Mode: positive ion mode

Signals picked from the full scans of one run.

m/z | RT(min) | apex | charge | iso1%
726.345 | 44.01 | 2.1e4 | - | -
702.213 | 44.01 | 9.7e3 | - | -
1065.640 | 44.01 | 6.3e3 | - | -
188.017 | 44.04 | 2.2e4 | - | -
812.418 | 44.04 | 1.3e4 | - | -
539.632 | 44.04 | 1.1e4 | - | -
1102.618 | 44.04 | 9.9e3 | - | -
545.943 | 44.07 | 1.3e4 | - | -
345.281 | 44.07 | 1.3e4 | - | -
1139.566 | 44.07 | 9.3e3 | - | -
304.645 | 44.07 | 8.9e3 | - | -
223.589 | 44.07 | 8.1e3 | - | -
551.337 | 44.07 | 5.9e3 | - | -
1495.735 | 44.10 | 1.9e4 | - | -
338.341 | 44.10 | 1.3e4 | - | -
561.818 | 44.10 | 1.1e4 | - | -
308.000 | 44.13 | 2.3e4 | - | -
1142.658 | 44.13 | 1.4e4 | - | -
612.207 | 44.13 | 1.3e4 | - | -
611.263 | 44.13 | 8.4e3 | - | -
143.118 | 44.13 | 6.1e3 | - | -
309.997 | 44.16 | 2.2e4 | - | -
539.621 | 44.16 | 1.4e4 | - | -
561.826 | 44.16 | 1.1e4 | - | -
981.472 | 44.16 | 8.1e3 | - | -
381.035 | 44.19 | 3.8e4 | - | -
470.357 | 44.19 | 2.1e4 | - | -
380.037 | 44.19 | 1.9e4 | - | -
810.955 | 44.19 | 9.8e3 | - | -
1218.774 | 44.19 | 7.8e3 | - | -
463.130 | 44.22 | 2.5e4 | 1 | 41
629.193 | 44.22 | 8.6e3 | - | -
932.631 | 44.25 | 2.9e4 | - | -
382.029 | 44.25 | 2.6e4 | - | -
753.551 | 44.25 | 1.1e4 | - | -
1125.725 | 44.25 | 9.6e3 | - | -
561.859 | 44.28 | 7.7e3 | - | -
345.282 | 44.31 | 2.1e4 | - | -
540.927 | 44.31 | 1.0e4 | - | -
1140.572 | 44.31 | 9.4e3 | - | -
223.584 | 44.34 | 8.2e3 | - | -
266.232 | 44.37 | 3.0e4 | - | -
327.271 | 44.37 | 2.3e4 | - | -
376.021 | 44.37 | 1.7e4 | - | -
1118.655 | 44.37 | 1.5e4 | - | -
198.185 | 44.37 | 8.2e3 | - | -
591.498 | 44.40 | 1.9e4 | - | -
189.018 | 44.40 | 1.6e4 | - | -
810.453 | 44.40 | 1.1e4 | - | -
1139.576 | 44.40 | 1.1e4 | - | -
391.284 | 44.40 | 9.1e3 | - | -
382.029 | 44.43 | 2.8e4 | - | -
383.367 | 44.43 | 2.0e4 | - | -
189.015 | 44.43 | 1.6e4 | - | -
818.913 | 44.43 | 1.3e4 | - | -
235.185 | 44.43 | 1.2e4 | - | -
304.646 | 44.43 | 1.1e4 | - | -
363.171 | 44.43 | 8.8e3 | - | -
311.994 | 44.43 | 8.3e3 | - | -
727.348 | 44.43 | 6.7e3 | - | -
933.634 | 44.46 | 1.5e4 | - | -
379.044 | 44.46 | 1.4e4 | - | -
266.228 | 44.46 | 5.7e3 | - | -
363.181 | 44.49 | 1.2e4 | - | -
235.165 | 44.52 | 1.1e4 | - | -
541.615 | 44.52 | 1.1e4 | - | -
338.341 | 44.52 | 9.8e3 | - | -
188.019 | 44.55 | 2.1e4 | - | -
249.206 | 44.55 | 1.2e4 | - | -
266.232 | 44.58 | 2.9e4 | - | -
327.271 | 44.58 | 2.5e4 | - | -
562.319 | 44.58 | 8.9e3 | - | -
309.997 | 44.61 | 2.4e4 | - | -
718.546 | 44.61 | 2.2e4 | - | -
383.367 | 44.61 | 1.6e4 | - | -
188.021 | 44.61 | 1.1e4 | - | -
308.000 | 44.64 | 3.1e4 | - | -
188.017 | 44.64 | 2.5e4 | - | -
495.114 | 44.64 | 1.9e4 | - | -
1118.762 | 44.67 | 9.1e3 | - | -
117.589 | 44.70 | 1.4e4 | - | -
719.550 | 44.70 | 9.9e3 | - | -
1125.725 | 44.70 | 9.5e3 | - | -
1065.635 | 44.76 | 1.2e4 | - | -
955.560 | 44.76 | 8.6e3 | - | -
463.130 | 44.79 | 2.6e4 | - | -
1124.721 | 44.79 | 2.3e4 | - | -
189.018 | 44.79 | 1.5e4 | - | -
304.646 | 44.79 | 1.1e4 | - | -
1142.660 | 44.79 | 7.1e3 | - | -
775.536 | 44.85 | 2.9e4 | 1 | 50
382.029 | 44.85 | 2.6e4 | - | -
309.997 | 44.85 | 2.3e4 | - | -
561.818 | 44.85 | 1.5e4 | - | -
223.589 | 44.85 | 9.9e3 | - | -
954.646 | 44.85 | 7.9e3 | - | -
480.157 | 44.88 | 2.0e4 | - | -
380.040 | 44.88 | 1.8e4 | - | -
954.558 | 44.88 | 1.4e4 | - | -
223.585 | 44.88 | 1.3e4 | - | -
959.570 | 44.88 | 1.3e4 | - | -
811.877 | 44.88 | 7.5e3 | - | -
719.550 | 44.88 | 7.3e3 | - | -
562.328 | 44.91 | 8.5e3 | - | -
541.281 | 44.94 | 3.0e4 | - | -
188.019 | 44.94 | 2.7e4 | - | -
327.271 | 44.94 | 2.2e4 | - | -
383.367 | 44.94 | 1.7e4 | - | -
378.019 | 44.94 | 1.4e4 | - | -
727.347 | 44.94 | 8.0e3 | - | -
568.457 | 44.97 | 2.6e4 | - | -
810.957 | 44.97 | 1.1e4 | - | -
236.177 | 44.97 | 9.2e3 | - | -
561.860 | 44.97 | 7.8e3 | - | -
937.588 | 45.00 | 2.2e4 | - | -
540.928 | 45.00 | 9.3e3 | - | -
345.282 | 45.03 | 1.6e4 | - | -
540.621 | 45.03 | 1.0e4 | - | -
779.542 | 45.03 | 7.3e3 | - | -
117.589 | 45.06 | 1.4e4 | - | -
377.049 | 45.06 | 6.1e3 | - | -
382.029 | 45.09 | 2.6e4 | - | -
537.149 | 45.09 | 1.8e4 | - | -
938.591 | 45.09 | 1.3e4 | - | -
379.047 | 45.09 | 8.5e3 | - | -
716.584 | 45.09 | 8.0e3 | - | -
469.353 | 45.11 | 3.2e4 | - | -
610.274 | 45.11 | 2.7e4 | - | -
388.393 | 45.11 | 2.5e4 | - | -
309.997 | 45.11 | 2.0e4 | - | -
189.018 | 45.14 | 1.6e4 | - | -
378.019 | 45.14 | 1.1e4 | - | -
381.027 | 45.14 | 7.7e3 | - | -
307.993 | 45.14 | 6.4e3 | - | -
539.622 | 45.17 | 1.5e4 | - | -
540.604 | 45.17 | 1.4e4 | - | -
189.020 | 45.17 | 8.5e3 | - | -
559.363 | 45.17 | 7.0e3 | - | -
405.460 | 45.17 | 6.5e3 | - | -
266.232 | 45.20 | 2.8e4 | - | -
188.021 | 45.20 | 1.1e4 | - | -
960.574 | 45.20 | 8.7e3 | - | -
562.327 | 45.20 | 8.2e3 | - | -
327.271 | 45.23 | 2.8e4 | - | -
249.206 | 45.23 | 1.7e4 | - | -
607.265 | 45.23 | 1.5e4 | - | -
308.000 | 45.26 | 2.8e4 | - | -
309.997 | 45.26 | 2.4e4 | - | -
612.289 | 45.26 | 1.2e4 | - | -
389.111 | 45.26 | 1.2e4 | - | -
727.380 | 45.26 | 9.6e3 | - | -
561.860 | 45.26 | 7.5e3 | - | -
493.117 | 45.29 | 1.6e4 | - | -
727.349 | 45.29 | 1.6e4 | - | -
188.017 | 45.32 | 2.2e4 | - | -
363.171 | 45.32 | 1.0e4 | - | -
609.362 | 45.32 | 6.9e3 | - | -
198.185 | 45.35 | 6.5e3 | - | -
235.165 | 45.38 | 1.7e4 | - | -
189.015 | 45.38 | 1.6e4 | - | -
223.583 | 45.38 | 1.2e4 | - | -
1140.571 | 45.38 | 8.3e3 | - | -
188.019 | 45.41 | 2.4e4 | - | -
223.586 | 45.41 | 9.5e3 | - | -
1123.539 | 45.41 | 9.2e3 | - | -
378.017 | 45.41 | 8.7e3 | - | -
382.029 | 45.44 | 3.2e4 | - | -
266.232 | 45.44 | 3.2e4 | - | -
327.271 | 45.47 | 2.5e4 | - | -
1124.721 | 45.47 | 2.2e4 | - | -
376.022 | 45.47 | 1.4e4 | - | -
959.572 | 45.47 | 9.2e3 | - | -
309.998 | 45.50 | 2.4e4 | - | -
189.018 | 45.50 | 1.8e4 | - | -
345.282 | 45.50 | 1.4e4 | - | -
519.139 | 45.50 | 8.0e3 | - | -
554.156 | 45.50 | 6.6e3 | - | -
541.281 | 45.53 | 3.5e4 | - | -
716.535 | 45.53 | 1.6e4 | 1 | 49
405.447 | 45.53 | 9.4e3 | - | -
540.623 | 45.53 | 8.7e3 | - | -
565.349 | 45.53 | 6.9e3 | - | -
143.118 | 45.53 | 6.8e3 | - | -
188.021 | 45.56 | 2.1e4 | - | -
235.185 | 45.56 | 1.5e4 | - | -
376.021 | 45.56 | 1.4e4 | - | -
1123.790 | 45.56 | 7.4e3 | - | -
1142.654 | 45.59 | 1.0e4 | - | -
304.646 | 45.59 | 1.0e4 | - | -
469.353 | 45.63 | 3.1e4 | - | -
266.232 | 45.63 | 2.7e4 | - | -
718.573 | 45.63 | 1.7e4 | - | -
391.284 | 45.63 | 1.3e4 | - | -
269.815 | 45.63 | 1.3e4 | - | -
377.915 | 45.63 | 6.7e3 | - | -
327.271 | 45.66 | 2.8e4 | - | -
117.589 | 45.66 | 1.4e4 | - | -
716.553 | 45.66 | 1.0e4 | - | -
1119.766 | 45.66 | 1.0e4 | - | -
613.457 | 45.66 | 5.7e3 | - | -
463.130 | 45.75 | 2.3e4 | - | -
740.522 | 45.75 | 1.4e4 | - | -
727.379 | 45.75 | 8.5e3 | - | -
378.049 | 45.75 | 8.4e3 | - | -
541.281 | 45.78 | 3.1e4 | - | -
726.442 | 45.78 | 1.3e4 | - | -
1123.537 | 45.78 | 1.2e4 | - | -
540.927 | 45.78 | 1.0e4 | - | -
378.018 | 45.78 | 9.8e3 | - | -
309.997 | 45.81 | 2.2e4 | - | -
266.232 | 45.84 | 2.6e4 | - | -
610.274 | 45.84 | 1.7e4 | - | -
1101.530 | 45.84 | 6.1e3 | - | -
363.174 | 45.87 | 1.2e4 | - | -
716.596 | 45.87 | 1.1e4 | - | -
1102.618 | 45.87 | 9.7e3 | - | -
188.021 | 45.90 | 1.3e4 | - | -
540.603 | 45.90 | 1.0e4 | - | -
562.320 | 45.90 | 8.7e3 | - | -
223.585 | 45.90 | 8.3e3 | - | -
1123.715 | 45.92 | 3.7e4 | - | -
383.367 | 45.96 | 8.1e3 | - | -
382.029 | 45.99 | 3.4e4 | - | -
327.271 | 45.99 | 3.2e4 | - | -
717.537 | 45.99 | 9.4e3 | - | -
559.362 | 45.99 | 9.2e3 | - | -
266.232 | 46.02 | 2.8e4 | - | -
309.997 | 46.02 | 2.6e4 | - | -
189.015 | 46.02 | 1.6e4 | - | -
812.415 | 46.02 | 1.2e4 | - | -
304.646 | 46.02 | 1.2e4 | - | -
626.278 | 46.02 | 1.0e4 | - | -
117.589 | 46.05 | 1.3e4 | - | -
541.615 | 46.08 | 9.6e3 | - | -
1120.650 | 46.08 | 6.7e3 | - | -
345.282 | 46.10 | 2.0e4 | - | -
1121.730 | 46.10 | 1.3e4 | - | -
376.021 | 46.10 | 1.2e4 | - | -
249.206 | 46.14 | 1.7e4 | - | -
818.914 | 46.14 | 1.1e4 | - | -
381.027 | 46.14 | 6.5e3 | - | -
327.271 | 46.17 | 2.6e4 | - | -
304.634 | 46.17 | 2.1e4 | - | -
1102.628 | 46.17 | 9.3e3 | - | -
1218.775 | 46.19 | 1.5e4 | - | -
379.044 | 46.19 | 1.3e4 | - | -
1140.575 | 46.19 | 9.5e3 | - | -
189.019 | 46.19 | 7.0e3 | - | -
308.000 | 46.22 | 3.3e4 | - | -
235.165 | 46.22 | 1.3e4 | - | -
726.300 | 46.22 | 9.0e3 | - | -
188.019 | 46.25 | 2.7e4 | - | -
223.585 | 46.25 | 1.4e4 | - | -
536.371 | 46.25 | 1.2e4 | - | -
117.591 | 46.25 | 9.7e3 | - | -
554.157 | 46.25 | 9.1e3 | - | -
1123.796 | 46.25 | 5.6e3 | - | -
718.546 | 46.28 | 2.1e4 | - | -
307.994 | 46.31 | 7.1e3 | - | -
309.997 | 46.34 | 2.8e4 | - | -
308.000 | 46.37 | 3.6e4 | - | -
327.271 | 46.37 | 3.2e4 | - | -
376.022 | 46.37 | 1.3e4 | - | -
540.604 | 46.37 | 9.1e3 | - | -
719.549 | 46.37 | 8.4e3 | - | -
1124.540 | 46.40 | 1.0e4 | - | -
266.232 | 46.43 | 2.9e4 | - | -
309.997 | 46.43 | 2.5e4 | - | -
117.589 | 46.43 | 1.5e4 | - | -
540.928 | 46.43 | 1.1e4 | - | -
643.587 | 46.43 | 1.0e4 | - | -
900.532 | 46.49 | 1.3e4 | - | -
810.454 | 46.49 | 1.0e4 | 2 | 68
378.018 | 46.51 | 1.3e4 | - | -
612.288 | 46.51 | 9.5e3 | - | -
561.860 | 46.51 | 8.1e3 | - | -
188.017 | 46.54 | 2.9e4 | - | -
482.324 | 46.54 | 2.2e4 | - | -
1133.742 | 46.54 | 1.9e4 | - | -
562.319 | 46.54 | 1.1e4 | - | -
304.646 | 46.54 | 1.0e4 | - | -
1101.634 | 46.57 | 1.2e4 | - | -
1083.689 | 46.57 | 8.8e3 | - | -
266.232 | 46.60 | 2.7e4 | - | -
338.341 | 46.60 | 1.3e4 | - | -
389.111 | 46.60 | 1.2e4 | - | -
189.017 | 46.63 | 1.6e4 | - | -
311.995 | 46.63 | 1.0e4 | - | -
266.232 | 46.69 | 2.2e4 | - | -
1118.791 | 46.69 | 7.6e3 | - | -
380.022 | 46.72 | 2.7e4 | - | -
630.191 | 46.72 | 1.2e4 | - | -
397.383 | 46.75 | 2.1e4 | - | -
562.344 | 46.75 | 1.4e4 | - | -
377.047 | 46.75 | 1.2e4 | - | -
309.997 | 46.78 | 2.5e4 | - | -
1132.739 | 46.78 | 2.4e4 | - | -
551.853 | 46.78 | 2.0e4 | - | -
378.019 | 46.78 | 1.6e4 | - | -
622.301 | 46.81 | 1.9e4 | - | -
327.271 | 46.84 | 3.0e4 | - | -
981.474 | 46.84 | 7.2e3 | - | -
1124.721 | 46.87 | 3.5e4 | - | -
382.029 | 46.87 | 3.1e4 | - | -
188.019 | 46.87 | 2.4e4 | - | -
379.034 | 46.87 | 1.9e4 | - | -
325.321 | 46.87 | 1.4e4 | - | -
363.181 | 46.87 | 1.2e4 | - | -
727.348 | 46.90 | 2.0e4 | - | -
189.015 | 46.93 | 1.4e4 | - | -
703.212 | 46.93 | 1.1e4 | - | -
309.997 | 46.96 | 2.7e4 | - | -
376.021 | 46.96 | 1.5e4 | - | -
1118.763 | 46.96 | 1.1e4 | - | -
727.394 | 46.96 | 1.0e4 | - | -
540.602 | 46.96 | 7.9e3 | - | -
117.589 | 46.99 | 1.5e4 | - | -
338.341 | 46.99 | 1.4e4 | - | -
284.295 | 46.99 | 1.3e4 | - | -
1139.694 | 46.99 | 8.8e3 | - | -
189.020 | 46.99 | 7.0e3 | - | -
266.232 | 47.01 | 2.9e4 | - | -
223.582 | 47.01 | 1.4e4 | - | -
810.956 | 47.01 | 1.1e4 | - | -
382.037 | 47.01 | 6.3e3 | - | -
540.594 | 47.04 | 1.2e4 | - | -
327.271 | 47.07 | 3.1e4 | - | -
1125.757 | 47.07 | 8.7e3 | - | -
309.997 | 47.13 | 3.2e4 | - | -
308.000 | 47.13 | 3.0e4 | - | -
1101.634 | 47.13 | 1.5e4 | - | -
223.584 | 47.13 | 1.2e4 | - | -
776.232 | 47.16 | 9.1e3 | - | -
1219.778 | 47.19 | 1.5e4 | - | -
812.418 | 47.19 | 1.2e4 | - | -
1139.580 | 47.19 | 1.0e4 | - | -
540.957 | 47.19 | 5.9e3 | - | -
327.271 | 47.22 | 2.2e4 | - | -
537.149 | 47.22 | 1.7e4 | - | -
378.018 | 47.25 | 1.3e4 | - | -
562.363 | 47.25 | 6.9e3 | - | -
382.029 | 47.27 | 3.3e4 | - | -
189.018 | 47.27 | 1.8e4 | - | -
1102.636 | 47.27 | 8.2e3 | - | -
1124.721 | 47.30 | 3.5e4 | - | -
188.019 | 47.30 | 2.5e4 | 2 | 29
235.165 | 47.30 | 1.8e4 | - | -
1118.650 | 47.30 | 1.6e4 | - | -
643.587 | 47.30 | 8.3e3 | - | -
376.051 | 47.30 | 6.7e3 | - | -
742.355 | 47.30 | 6.6e3 | - | -
376.022 | 47.33 | 1.6e4 | - | -
609.238 | 47.33 | 1.3e4 | - | -
540.929 | 47.33 | 7.6e3 | - | -
117.591 | 47.33 | 6.9e3 | - | -
811.919 | 47.36 | 3.3e4 | - | -
308.000 | 47.36 | 3.0e4 | - | -
188.021 | 47.36 | 1.1e4 | - | -
304.646 | 47.36 | 1.1e4 | - | -
1123.793 | 47.36 | 1.1e4 | - | -
1124.540 | 47.36 | 8.4e3 | - | -
519.138 | 47.39 | 1.2e4 | - | -
345.282 | 47.42 | 1.5e4 | - | -
612.289 | 47.42 | 1.4e4 | - | -
611.167 | 47.42 | 8.6e3 | - | -
1102.769 | 47.45 | 7.4e3 | - | -
610.273 | 47.47 | 1.7e4 | - | -
117.589 | 47.47 | 1.5e4 | - | -
981.974 | 47.47 | 1.3e4 | - | -
1139.582 | 47.47 | 7.9e3 | - | -
405.447 | 47.47 | 6.1e3 | - | -
727.348 | 47.50 | 2.1e4 | - | -
223.578 | 47.50 | 1.4e4 | - | -
562.328 | 47.50 | 1.0e4 | - | -
626.278 | 47.50 | 5.7e3 | - | -
363.189 | 47.53 | 5.7e3 | - | -
363.181 | 47.56 | 1.3e4 | - | -
981.471 | 47.56 | 1.2e4 | - | -
188.020 | 47.59 | 2.3e4 | - | -
309.997 | 47.59 | 2.3e4 | - | -
818.412 | 47.59 | 1.8e4 | - | -
304.634 | 47.59 | 1.5e4 | - | -
189.018 | 47.59 | 1.3e4 | - | -
1139.570 | 47.59 | 1.2e4 | 1 | 76
1139.694 | 47.59 | 7.6e3 | - | -
249.206 | 47.61 | 1.5e4 | - | -
304.636 | 47.61 | 1.2e4 | - | -
554.158 | 47.61 | 7.6e3 | - | -
811.904 | 47.64 | 1.1e4 | - | -
609.405 | 47.64 | 6.5e3 | - | -
1124.721 | 47.67 | 3.3e4 | - | -
811.877 | 47.67 | 5.9e3 | - | -
524.371 | 47.70 | 3.5e4 | - | -
391.284 | 47.70 | 1.2e4 | - | -
377.049 | 47.70 | 6.5e3 | - | -
117.589 | 47.75 | 1.4e4 | - | -
304.646 | 47.75 | 1.1e4 | - | -
727.395 | 47.75 | 8.6e3 | - | -
728.332 | 47.75 | 6.0e3 | - | -
188.019 | 47.78 | 2.6e4 | - | -
